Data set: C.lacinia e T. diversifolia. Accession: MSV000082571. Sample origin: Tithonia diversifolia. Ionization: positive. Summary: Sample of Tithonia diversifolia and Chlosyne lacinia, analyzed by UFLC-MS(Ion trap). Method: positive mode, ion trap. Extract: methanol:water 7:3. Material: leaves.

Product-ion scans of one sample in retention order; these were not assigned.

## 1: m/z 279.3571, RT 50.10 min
149.1382 506
201.0966 140
205.0762 198
219.1409 999
255.9818 55

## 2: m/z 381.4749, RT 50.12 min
137.1794 90
149.1810 55
157.1497 93
159.0706 72
161.1808 60
163.0026 80
165.2098 62
169.1915 64
171.1781 88
173.1706 183
179.1588 107
181.1439 254
183.1251 88
184.1353 50
187.1607 159
196.9022 47
197.1625 283
199.1889 214
201.2336 102
203.0575 49
205.1415 181
207.2140 85
215.1585 728
217.1456 57
219.2112 90
225.1276 334
229.1533 92
233.2183 86
243.1617 999
247.1795 132
261.1776 939
262.2109 59
275.1835 271
279.1006 47
293.2337 93
331.2735 55

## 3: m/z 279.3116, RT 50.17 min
149.1370 552
201.1041 144
205.1523 261
219.1089 999
261.2117 69

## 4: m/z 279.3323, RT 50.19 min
149.1170 718
173.0882 94
191.1795 36
201.0977 136
205.1422 369
219.0962 999
223.1254 47
261.2471 42

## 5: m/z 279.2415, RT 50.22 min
149.0996 887
201.1058 218
204.8866 52
205.1626 187
219.1440 999
221.1166 38
261.2099 63

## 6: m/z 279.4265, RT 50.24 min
149.1362 325
201.1170 162
205.1369 192
219.1148 999

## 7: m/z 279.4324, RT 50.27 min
149.0979 624
181.2106 31
201.1130 135
205.1389 199
219.1325 999
220.2169 39

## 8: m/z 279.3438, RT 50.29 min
149.0863 371
167.1487 33
201.1028 152
205.0411 74
219.1199 999

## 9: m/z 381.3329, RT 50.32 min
149.0629 64
151.1453 32
163.1809 156
165.1483 39
169.1886 163
171.0599 41
173.1743 126
175.1875 37
179.1643 145
181.1301 150
182.2346 47
183.2189 32
187.2316 240
197.2002 213
199.1498 123
201.1241 190
205.2445 95
207.1067 36
215.1652 818
219.1189 31
221.1723 52
225.1919 405
229.1131 40
233.1612 138
243.1521 999
247.1126 103
261.1741 600
275.2213 328
279.1663 227
293.2262 146
322.2109 34
343.9606 53
363.3099 105
363.8046 32

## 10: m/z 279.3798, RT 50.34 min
149.0955 601
197.2418 52
201.1711 267
205.1507 325
219.1210 999
251.0662 42
255.9567 60
272.9608 45

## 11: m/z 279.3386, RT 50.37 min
149.1328 891
201.1221 76
204.7694 69
205.1864 544
219.1336 999
273.9635 53

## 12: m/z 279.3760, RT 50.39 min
149.1122 508
183.0858 35
201.1559 208
205.0858 270
219.1416 999
223.2034 48
243.2732 31
261.1792 48
